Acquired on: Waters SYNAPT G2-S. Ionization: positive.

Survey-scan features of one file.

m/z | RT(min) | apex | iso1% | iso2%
315.053 | 24.08 | 8.9e2 | - | -
600.367 | 24.08 | 7.6e2 | 44 | -
906.669 | 24.08 | 7.6e2 | - | -
1087.408 | 24.08 | 7.6e2 | 91 | -
749.374 | 24.08 | 6.5e2 | 61 | -
577.245 | 24.08 | 5.7e2 | - | -
869.310 | 24.08 | 4.9e2 | - | -
641.337 | 24.08 | 4.7e2 | - | -
429.210 | 24.08 | 4.6e2 | - | -
253.002 | 24.10 | 5.9e2 | - | -
613.315 | 24.10 | 5.8e2 | - | -
818.410 | 24.10 | 4.7e2 | - | -
821.497 | 24.11 | 5.3e2 | - | -
863.644 | 24.12 | 5.2e2 | - | -
556.341 | 24.12 | 4.5e2 | - | -
926.452 | 24.12 | 4.9e2 | - | -
651.188 | 24.13 | 5.6e2 | - | -
416.162 | 24.13 | 4.7e2 | - | -
598.319 | 24.13 | 4.4e2 | - | -
744.586 | 24.14 | 5.1e2 | - | -
594.218 | 24.14 | 5.7e2 | - | -
771.299 | 24.14 | 4.5e2 | 40 | -
878.638 | 24.14 | 4.4e2 | 54 | -
549.317 | 24.14 | 4.2e2 | - | -
968.476 | 24.15 | 4.9e2 | - | -
645.397 | 24.16 | 5.5e2 | 53 | -
891.409 | 24.16 | 4.4e2 | - | -
862.641 | 24.19 | 7.7e2 | - | -
528.384 | 24.19 | 4.5e2 | - | -
538.251 | 24.19 | 8.0e2 | - | -
577.242 | 24.19 | 4.2e2 | 29 | -
753.323 | 24.19 | 9.1e2 | 50 | 24
749.368 | 24.19 | 8.9e2 | - | -
851.373 | 24.19 | 8.0e2 | - | -
862.649 | 24.19 | 6.8e2 | - | -
792.389 | 24.19 | 5.3e2 | - | -
339.160 | 24.19 | 5.0e2 | - | -
762.388 | 24.19 | 5.0e2 | - | -
595.218 | 24.19 | 4.7e2 | 42 | -
777.474 | 24.19 | 4.5e2 | - | -
414.138 | 24.20 | 5.4e2 | - | -
641.331 | 24.20 | 4.7e2 | - | -
600.369 | 24.20 | 5.5e2 | - | -
716.326 | 24.20 | 5.0e2 | 38 | -
813.292 | 24.20 | 4.8e2 | 59 | 54
1089.410 | 24.21 | 5.8e2 | 69 | -
810.326 | 24.21 | 4.2e2 | - | -
613.229 | 24.21 | 7.7e2 | 46 | -
700.556 | 24.21 | 7.5e2 | - | -
818.619 | 24.21 | 7.3e2 | - | -
770.300 | 24.21 | 7.2e2 | - | -
951.695 | 24.21 | 4.5e2 | - | -
1046.381 | 24.21 | 4.2e2 | - | -
910.329 | 24.22 | 6.3e2 | - | -
732.447 | 24.22 | 5.4e2 | - | -
98.975 | 24.22 | 4.8e2 | - | -
182.190 | 24.22 | 5.4e2 | - | -
819.414 | 24.22 | 5.0e2 | - | -
749.374 | 24.23 | 7.1e2 | - | -
832.268 | 24.23 | 4.7e2 | - | -
927.452 | 24.23 | 4.5e2 | - | -
791.590 | 24.23 | 4.3e2 | - | -
851.352 | 24.23 | 5.0e2 | - | -
102.092 | 24.23 | 4.8e2 | - | -
582.456 | 24.24 | 4.4e2 | - | -
700.555 | 24.25 | 8.6e2 | 53 | -
730.355 | 24.25 | 5.1e2 | - | -
538.254 | 24.29 | 8.0e2 | - | -
834.603 | 24.29 | 4.5e2 | 75 | -
584.307 | 24.29 | 1.0e3 | - | -
435.146 | 24.29 | 1.0e3 | - | -
632.258 | 24.29 | 4.6e2 | - | -
585.306 | 24.30 | 6.4e2 | - | -
868.300 | 24.31 | 8.5e2 | - | -
253.002 | 24.31 | 6.2e2 | - | -
359.169 | 24.31 | 4.7e2 | - | -
878.637 | 24.31 | 4.4e2 | 53 | -
831.265 | 24.31 | 8.7e2 | - | -
228.017 | 24.31 | 8.6e2 | - | -
926.444 | 24.31 | 5.2e2 | - | -
709.232 | 24.32 | 8.4e2 | - | -
598.318 | 24.32 | 6.2e2 | 38 | -
813.291 | 24.32 | 5.1e2 | - | -
811.334 | 24.32 | 5.0e2 | - | -
181.034 | 24.32 | 4.8e2 | - | -
398.165 | 24.32 | 4.8e2 | - | -
375.180 | 24.32 | 7.7e2 | - | -
910.330 | 24.32 | 7.1e2 | 84 | -
469.233 | 24.32 | 6.1e2 | - | -
716.333 | 24.32 | 4.8e2 | - | -
968.476 | 24.32 | 6.4e2 | 46 | -
754.326 | 24.32 | 5.8e2 | - | -
952.572 | 24.32 | 4.3e2 | - | -
773.296 | 24.33 | 6.0e2 | - | -
834.611 | 24.33 | 5.9e2 | - | -
747.567 | 24.33 | 5.2e2 | - | -
710.234 | 24.36 | 4.8e2 | - | -
514.536 | 24.36 | 7.2e2 | 54 | -
892.410 | 24.36 | 5.6e2 | - | -
909.339 | 24.36 | 4.8e2 | - | -
288.290 | 24.37 | 7.7e2 | - | -
528.389 | 24.37 | 7.7e2 | - | -
834.617 | 24.37 | 5.9e2 | - | -
891.416 | 24.37 | 4.3e2 | - | -
640.335 | 24.37 | 8.2e2 | - | -
906.671 | 24.37 | 9.2e2 | 67 | -
792.396 | 24.38 | 8.2e2 | - | -
790.587 | 24.38 | 1.0e3 | 60 | -
361.365 | 24.38 | 7.4e2 | - | -
652.177 | 24.38 | 4.5e2 | - | -
715.339 | 24.39 | 1.0e3 | - | -
792.402 | 24.39 | 6.4e2 | - | -
549.319 | 24.39 | 5.4e2 | 46 | -
852.364 | 24.39 | 5.1e2 | 37 | -
1028.442 | 24.39 | 5.0e2 | - | -
673.195 | 24.39 | 4.6e2 | - | -
654.345 | 24.39 | 5.7e2 | - | -
753.328 | 24.39 | 5.0e2 | - | -
1008.748 | 24.39 | 4.3e2 | - | -
709.230 | 24.40 | 7.2e2 | - | -
830.257 | 24.40 | 6.5e2 | - | -
814.291 | 24.42 | 5.5e2 | - | -
419.370 | 24.42 | 4.4e2 | - | -
374.195 | 24.43 | 5.2e2 | - | -
632.252 | 24.43 | 4.4e2 | 40 | -
862.645 | 24.43 | 5.9e2 | - | -
281.051 | 24.43 | 5.4e2 | - | -
813.290 | 24.43 | 5.0e2 | - | -
615.488 | 24.44 | 7.1e2 | - | -
371.189 | 24.44 | 4.8e2 | - | -
819.412 | 24.44 | 4.5e2 | - | -
792.396 | 24.44 | 8.9e2 | - | -
1089.409 | 24.44 | 6.9e2 | - | -
641.331 | 24.44 | 5.0e2 | - | -
852.353 | 24.44 | 5.0e2 | - | -
832.272 | 24.44 | 5.0e2 | - | -
595.216 | 24.44 | 4.6e2 | - | -
771.291 | 24.44 | 4.3e2 | - | -
1008.735 | 24.44 | 6.2e2 | - | -
657.530 | 24.44 | 4.4e2 | - | -
731.360 | 24.44 | 4.2e2 | - | -
298.346 | 24.45 | 4.9e2 | - | -
753.329 | 24.45 | 4.6e2 | - | -
870.304 | 24.46 | 5.3e2 | - | -
1054.741 | 24.46 | 4.7e2 | - | -
928.457 | 24.46 | 4.4e2 | - | -
528.382 | 24.46 | 4.2e2 | - | -
747.565 | 24.47 | 4.7e2 | - | -
598.324 | 24.48 | 4.7e2 | - | -
811.337 | 24.48 | 4.3e2 | - | -
964.711 | 24.50 | 8.2e2 | 56 | -
762.383 | 24.50 | 5.6e2 | - | -
911.322 | 24.50 | 5.3e2 | - | -
1137.505 | 24.50 | 5.3e2 | - | -
613.314 | 24.50 | 4.6e2 | - | -
536.390 | 24.50 | 4.5e2 | - | -
709.232 | 24.54 | 7.6e2 | - | -
398.164 | 24.54 | 4.2e2 | - | -
297.079 | 24.54 | 4.4e2 | - | -
862.640 | 24.55 | 6.3e2 | - | -
750.371 | 24.55 | 5.7e2 | - | -
653.185 | 24.55 | 5.1e2 | - | -
868.300 | 24.55 | 9.1e2 | - | -
279.093 | 24.55 | 7.8e2 | - | -
904.694 | 24.55 | 5.4e2 | - | -
773.296 | 24.55 | 7.7e2 | 53 | -
965.705 | 24.55 | 4.4e2 | - | -
1010.717 | 24.56 | 8.7e2 | - | -
182.190 | 24.56 | 5.7e2 | - | -
852.362 | 24.56 | 5.5e2 | - | -
876.659 | 24.56 | 4.9e2 | - | -
831.264 | 24.56 | 9.7e2 | - | -
659.511 | 24.56 | 8.5e2 | - | -
253.002 | 24.56 | 6.4e2 | - | -
654.348 | 24.56 | 6.2e2 | - | -
626.482 | 24.56 | 5.7e2 | - | -
593.232 | 24.56 | 5.1e2 | - | -
359.170 | 24.56 | 4.8e2 | - | -
927.450 | 24.56 | 4.6e2 | - | -
527.433 | 24.56 | 9.7e2 | - | -
716.332 | 24.56 | 8.1e2 | - | -
594.218 | 24.56 | 4.9e2 | - | -
892.414 | 24.56 | 4.8e2 | - | -
863.646 | 24.56 | 4.4e2 | - | -
673.192 | 24.58 | 4.9e2 | - | -
1137.503 | 24.58 | 4.7e2 | - | -
851.349 | 24.59 | 4.5e2 | - | -
878.379 | 24.59 | 4.4e2 | - | -
770.296 | 24.60 | 1.0e3 | - | -
968.479 | 24.60 | 9.6e2 | - | -
892.410 | 24.60 | 5.7e2 | 89 | -
656.521 | 24.60 | 4.2e2 | - | -
831.267 | 24.60 | 9.2e2 | - | -
904.688 | 24.60 | 8.0e2 | - | -
1088.411 | 24.60 | 7.9e2 | - | -
966.705 | 24.60 | 6.9e2 | - | -
1020.769 | 24.60 | 6.8e2 | - | -
813.291 | 24.60 | 5.7e2 | - | -
179.001 | 24.60 | 4.3e2 | - | -
528.389 | 24.61 | 7.2e2 | - | -
862.645 | 24.61 | 7.1e2 | - | -
1010.726 | 24.61 | 6.8e2 | - | -
818.620 | 24.61 | 6.2e2 | - | -
361.368 | 24.61 | 6.0e2 | - | -
1028.447 | 24.61 | 4.9e2 | - | -
334.337 | 24.61 | 8.1e2 | - | -
1020.777 | 24.61 | 7.7e2 | - | -
483.408 | 24.62 | 6.3e2 | - | -
239.149 | 24.62 | 5.9e2 | - | -
868.310 | 24.63 | 7.7e2 | - | -
771.298 | 24.63 | 5.5e2 | - | -
709.238 | 24.63 | 5.3e2 | - | -
195.123 | 24.64 | 6.0e2 | - | -
492.358 | 24.64 | 4.2e2 | - | -
514.528 | 24.64 | 5.6e2 | - | -
772.538 | 24.64 | 4.8e2 | - | -
921.689 | 24.64 | 4.8e2 | - | -
1137.258 | 24.65 | 8.0e2 | - | -
613.507 | 24.65 | 5.7e2 | - | -
904.692 | 24.65 | 6.5e2 | - | -
538.249 | 24.66 | 9.2e2 | 21 | -
577.243 | 24.66 | 5.6e2 | - | -
571.459 | 24.67 | 7.9e2 | - | -
818.614 | 24.67 | 6.0e2 | 53 | -
905.694 | 24.67 | 5.0e2 | - | -
923.671 | 24.68 | 8.0e2 | - | -
870.300 | 24.68 | 6.6e2 | - | -
436.149 | 24.68 | 4.4e2 | - | -
967.481 | 24.68 | 6.5e2 | - | -
253.000 | 24.68 | 4.5e2 | - | -
230.248 | 24.70 | 4.5e2 | - | -
194.996 | 24.70 | 4.4e2 | - | -
879.650 | 24.74 | 4.4e2 | 56 | -
870.311 | 24.74 | 4.3e2 | - | -
361.366 | 24.76 | 8.6e2 | - | -
670.505 | 24.76 | 7.7e2 | - | -
607.351 | 24.76 | 5.4e2 | 49 | -
538.245 | 24.76 | 4.8e2 | - | -
892.407 | 24.76 | 4.6e2 | - | -
283.175 | 24.76 | 4.2e2 | - | -
670.512 | 24.76 | 5.9e2 | 54 | -
465.377 | 24.77 | 4.4e2 | - | -
1137.002 | 24.78 | 7.7e2 | - | -
910.321 | 24.78 | 5.4e2 | - | -
632.253 | 24.78 | 4.3e2 | - | -
371.185 | 24.78 | 8.9e2 | - | -
1137.254 | 24.78 | 5.3e2 | - | -
569.484 | 24.78 | 5.2e2 | - | -
673.194 | 24.78 | 4.5e2 | - | -
1008.737 | 24.78 | 4.3e2 | - | -
483.407 | 24.79 | 5.6e2 | 28 | -
832.264 | 24.79 | 5.0e2 | 72 | -
528.388 | 24.80 | 7.7e2 | 41 | 21
728.512 | 24.80 | 6.8e2 | 30 | -
549.317 | 24.80 | 5.1e2 | - | -
436.145 | 24.80 | 4.6e2 | - | -
515.536 | 24.80 | 4.2e2 | - | -
438.378 | 24.81 | 1.0e3 | - | -
569.480 | 24.81 | 6.4e2 | - | -
226.986 | 24.81 | 4.8e2 | - | -
642.329 | 24.81 | 4.7e2 | 46 | -
421.351 | 24.81 | 7.0e2 | - | -
730.357 | 24.82 | 5.0e2 | - | -
595.217 | 24.82 | 4.2e2 | - | -
613.227 | 24.82 | 5.8e2 | 60 | -
1027.441 | 24.82 | 5.7e2 | - | -
377.324 | 24.82 | 4.6e2 | - | -
228.017 | 24.83 | 9.6e2 | - | -
334.337 | 24.83 | 7.8e2 | - | -
1089.408 | 24.83 | 6.9e2 | - | -
813.291 | 24.83 | 6.9e2 | - | -
891.412 | 24.83 | 6.2e2 | 79 | -
493.351 | 24.83 | 5.8e2 | - | -
652.180 | 24.83 | 5.7e2 | - | -
530.149 | 24.83 | 5.4e2 | - | -
1137.512 | 24.83 | 5.2e2 | - | -
1047.386 | 24.83 | 4.8e2 | - | -
1020.764 | 24.83 | 4.3e2 | - | -
416.158 | 24.83 | 8.1e2 | - | -
904.691 | 24.83 | 5.1e2 | - | -
967.480 | 24.84 | 7.9e2 | - | -
375.180 | 24.84 | 8.2e2 | - | -
1028.437 | 24.84 | 6.7e2 | - | -
832.268 | 24.84 | 4.2e2 | - | -
753.323 | 24.86 | 9.5e2 | - | -
1046.380 | 24.86 | 6.8e2 | - | -
376.357 | 24.86 | 4.2e2 | - | -
654.345 | 24.86 | 5.6e2 | - | -
852.371 | 24.86 | 4.9e2 | - | -
613.315 | 24.86 | 4.6e2 | - | -
511.365 | 24.86 | 4.5e2 | - | -
867.378 | 24.86 | 4.3e2 | - | -
1088.423 | 24.86 | 4.2e2 | - | -
306.279 | 24.88 | 7.2e2 | - | -
790.592 | 24.89 | 1.0e3 | - | -
774.593 | 24.89 | 4.9e2 | - | -
714.533 | 24.90 | 9.6e2 | - | -
525.452 | 24.90 | 5.3e2 | - | -
613.307 | 24.91 | 4.9e2 | 43 | -
507.424 | 24.91 | 4.4e2 | - | -
593.229 | 24.93 | 6.6e2 | 37 | -
528.388 | 24.96 | 9.0e2 | - | -
770.304 | 24.96 | 8.5e2 | - | -
225.007 | 24.96 | 8.1e2 | - | -
703.533 | 24.96 | 7.9e2 | - | -
684.487 | 24.96 | 5.9e2 | - | -
969.476 | 24.96 | 5.9e2 | 25 | -
493.351 | 24.96 | 5.2e2 | - | -
491.113 | 24.96 | 4.2e2 | - | -
640.329 | 24.96 | 8.9e2 | 42 | -
852.363 | 24.96 | 7.2e2 | - | -
598.314 | 24.96 | 6.7e2 | - | -
613.315 | 24.96 | 6.6e2 | 32 | -
730.566 | 24.96 | 5.9e2 | 53 | -
549.318 | 24.96 | 5.6e2 | 35 | -
195.029 | 24.96 | 5.2e2 | - | -
892.408 | 24.96 | 5.0e2 | - | -
285.042 | 24.96 | 4.7e2 | - | -
192.980 | 24.96 | 4.6e2 | - | -
209.011 | 24.96 | 4.6e2 | - | -
702.294 | 24.96 | 4.2e2 | - | -
1028.434 | 24.97 | 5.0e2 | 81 | -
253.001 | 24.98 | 7.7e2 | - | -
709.236 | 24.98 | 6.5e2 | - | -
1089.406 | 24.99 | 6.6e2 | - | -
869.301 | 24.99 | 9.8e2 | - | -
552.276 | 24.99 | 6.1e2 | 48 | -
750.368 | 24.99 | 5.3e2 | - | -
1027.445 | 25.00 | 6.0e2 | - | -
463.397 | 25.00 | 5.9e2 | - | -
1020.776 | 25.00 | 4.7e2 | - | -
593.238 | 25.00 | 4.7e2 | - | -
613.227 | 25.00 | 6.8e2 | - | -
774.302 | 25.00 | 6.4e2 | - | -
927.452 | 25.00 | 6.3e2 | 52 | -
832.642 | 25.00 | 5.5e2 | - | -
194.996 | 25.00 | 5.2e2 | - | -
831.254 | 25.01 | 7.3e2 | - | -
239.092 | 25.01 | 6.1e2 | - | -
813.290 | 25.01 | 6.0e2 | - | -
731.361 | 25.01 | 5.4e2 | - | -
771.295 | 25.01 | 5.4e2 | - | -
1137.010 | 25.01 | 5.0e2 | - | -
594.222 | 25.01 | 4.6e2 | - | -
891.414 | 25.02 | 6.2e2 | - | -
372.188 | 25.02 | 4.5e2 | - | -
480.425 | 25.03 | 7.7e2 | - | -
1089.413 | 25.03 | 7.3e2 | 49 | -
758.560 | 25.03 | 6.8e2 | 56 | -
877.663 | 25.04 | 6.5e2 | - | -
1087.414 | 25.04 | 8.6e2 | - | -
926.459 | 25.04 | 6.1e2 | - | -
640.334 | 25.04 | 6.0e2 | - | -
754.329 | 25.04 | 5.8e2 | - | -
811.343 | 25.04 | 5.7e2 | - | -
463.403 | 25.04 | 4.7e2 | - | -
710.226 | 25.04 | 4.2e2 | - | -
613.315 | 25.06 | 4.4e2 | - | -
773.286 | 25.06 | 5.2e2 | - | -
529.393 | 25.06 | 4.6e2 | - | -
686.537 | 25.06 | 6.9e2 | 33 | -
419.372 | 25.06 | 6.6e2 | - | -
792.404 | 25.07 | 7.6e2 | - | -
869.304 | 25.07 | 1.0e3 | - | -
334.339 | 25.07 | 7.2e2 | - | -
892.416 | 25.07 | 5.6e2 | - | -
493.354 | 25.07 | 5.6e2 | - | -
920.685 | 25.07 | 4.9e2 | 56 | -
1027.438 | 25.08 | 4.4e2 | - | -
577.245 | 25.12 | 7.1e2 | - | -
652.184 | 25.12 | 6.0e2 | - | -
229.996 | 25.12 | 4.5e2 | - | -
133.065 | 25.12 | 8.8e2 | - | -
571.460 | 25.12 | 7.5e2 | 22 | -
568.478 | 25.12 | 7.0e2 | 36 | -
1046.384 | 25.12 | 6.8e2 | 36 | 52
613.228 | 25.12 | 5.9e2 | - | -
598.318 | 25.12 | 5.5e2 | - | -
716.340 | 25.12 | 4.4e2 | - | -
770.303 | 25.12 | 8.8e2 | 69 | -
1089.407 | 25.12 | 7.0e2 | - | -
613.316 | 25.12 | 4.6e2 | - | -
339.160 | 25.12 | 4.3e2 | - | -
595.221 | 25.12 | 4.3e2 | - | -
831.257 | 25.13 | 7.9e2 | - | -
832.639 | 25.13 | 8.5e2 | - | -
802.588 | 25.14 | 6.2e2 | 62 | -
813.298 | 25.14 | 4.9e2 | - | -
350.254 | 25.14 | 4.3e2 | - | -
1089.417 | 25.15 | 6.6e2 | - | -
771.291 | 25.15 | 5.1e2 | - | -
306.306 | 25.15 | 7.4e2 | - | -
654.346 | 25.15 | 4.8e2 | - | -
910.318 | 25.15 | 5.3e2 | - | -
1047.384 | 25.16 | 5.3e2 | - | -
614.230 | 25.16 | 4.3e2 | - | -
413.136 | 25.19 | 8.6e2 | 37 | -
642.518 | 25.19 | 7.4e2 | - | -
771.299 | 25.19 | 6.8e2 | - | -
212.237 | 25.19 | 6.0e2 | - | -
